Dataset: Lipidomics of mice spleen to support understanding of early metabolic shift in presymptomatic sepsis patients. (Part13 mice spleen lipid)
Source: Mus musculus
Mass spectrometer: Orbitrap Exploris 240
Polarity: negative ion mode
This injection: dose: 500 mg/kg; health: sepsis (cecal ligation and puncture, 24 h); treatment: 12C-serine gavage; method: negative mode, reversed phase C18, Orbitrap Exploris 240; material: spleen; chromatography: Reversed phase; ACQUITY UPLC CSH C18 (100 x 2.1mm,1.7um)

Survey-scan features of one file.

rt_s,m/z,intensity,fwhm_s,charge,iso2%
267,720.992,2.1e5,5,1,43
267,778.050,2.1e5,5,-,-
267,718.995,1.9e5,5,1,-
267,739.011,1.8e5,5,1,51
267,746.025,1.6e5,5,1,76
267,778.966,1.6e5,4,1,-
267,521.082,1.5e5,4,-,-
267,1027.160,1.4e5,3,-,-
267,866.051,1.4e5,6,1,72
267,771.109,1.3e5,5,1,48
267,731.021,1.3e5,4,-,-
267,730.025,1.2e5,3,-,-
267,753.964,9.7e5,5,1,-
267,784.049,9.7e5,5,1,47
267,788.075,7.3e5,5,1,85
267,639.128,6.9e5,5,1,47
267,769.148,3.9e5,5,1,41
267,761.996,3.3e5,5,1,-
267,798.099,2.9e5,3,1,43
267,805.075,2.3e5,3,1,68
267,772.026,2.0e5,5,1,-
267,729.024,1.6e5,5,-,-
267,565.090,1.3e5,3,-,-
267,801.048,1.2e5,4,-,-
268,695.130,5.2e5,5,1,39
268,953.122,2.9e5,5,-,-
268,955.121,2.8e5,5,1,35
268,954.123,2.8e5,4,-,-
268,786.998,2.5e5,5,1,-
268,834.033,2.1e5,5,1,70
268,776.971,1.5e5,5,-,-
268,706.023,3.0e5,5,1,41
268,704.026,2.3e5,5,1,-
268,714.054,2.1e5,6,1,66
270,618.477,2.1e5,4,1,-
270,346.177,2.6e5,4,1,-
274,843.518,2.1e5,5,1,19
274,519.104,1.6e5,8,-,-
274,789.144,2.0e5,5,1,66
275,819.518,2.1e5,5,1,-
276,207.837,3.7e5,39,-,-
276,209.834,1.4e5,15,-,-
276,725.121,1.8e5,8,1,37
276,744.047,1.7e5,8,1,70
276,830.497,1.5e5,5,1,23
278,848.058,4.3e5,6,1,83
278,858.087,3.8e5,6,1,56
278,205.840,3.8e5,39,-,-
278,829.134,3.3e5,6,1,59
278,669.120,1.6e5,8,-,-
278,579.070,1.7e5,7,1,34
279,255.822,1.8e5,42,-,-
280,257.819,2.0e5,17,-,-
280,869.533,3.4e5,6,1,18
280,881.518,2.6e5,5,1,18
283,917.172,2.2e5,2,-,-
283,891.088,1.9e5,3,-,-
284,795.517,4.7e5,6,-,-
284,790.145,2.0e5,3,-,-
284,897.080,6.8e5,11,1,-
284,783.188,3.6e5,6,1,100
284,952.095,3.2e5,8,-,-
284,372.901,2.7e5,24,-,-
284,873.119,2.3e5,6,-,-
284,846.164,2.1e5,8,-,-
285,922.027,6.6e5,12,-,-
285,440.888,4.0e5,24,-,-
285,915.192,3.9e5,6,1,-
285,945.067,3.3e5,10,-,-
285,864.193,3.0e5,6,-,-
285,880.061,2.7e5,12,-,-
285,743.139,2.6e5,7,-,-
285,941.147,2.6e5,11,-,-
285,570.846,2.6e5,8,-,-
286,203.074,9.4e5,5,-,-
286,581.140,5.2e5,5,-,-
286,917.184,4.9e5,3,-,-
286,847.086,4.3e5,6,1,92
286,288.937,4.2e5,13,-,-
286,923.142,4.1e5,8,1,-
286,837.175,4.1e5,5,-,-
286,839.173,3.8e5,6,1,88
286,227.496,3.3e5,5,-,-
286,201.071,2.9e5,6,-,-
286,243.053,2.9e5,5,-,-
286,299.044,2.5e5,6,-,-
286,507.121,2.3e5,7,-,-
286,943.067,4.1e5,9,-,-
286,298.047,4.1e5,4,-,-
286,906.062,3.8e5,12,-,-
286,838.176,3.7e5,5,-,-
286,886.113,2.8e5,6,-,-
286,200.802,2.3e5,4,-,-
286,638.834,2.2e5,7,-,-
287,871.183,5.9e5,6,1,-
287,828.196,5.6e5,5,-,-
287,889.049,3.3e5,11,-,-
287,908.060,3.3e5,10,-,-
288,944.066,5.2e5,10,-,-
288,887.117,3.3e5,4,1,-
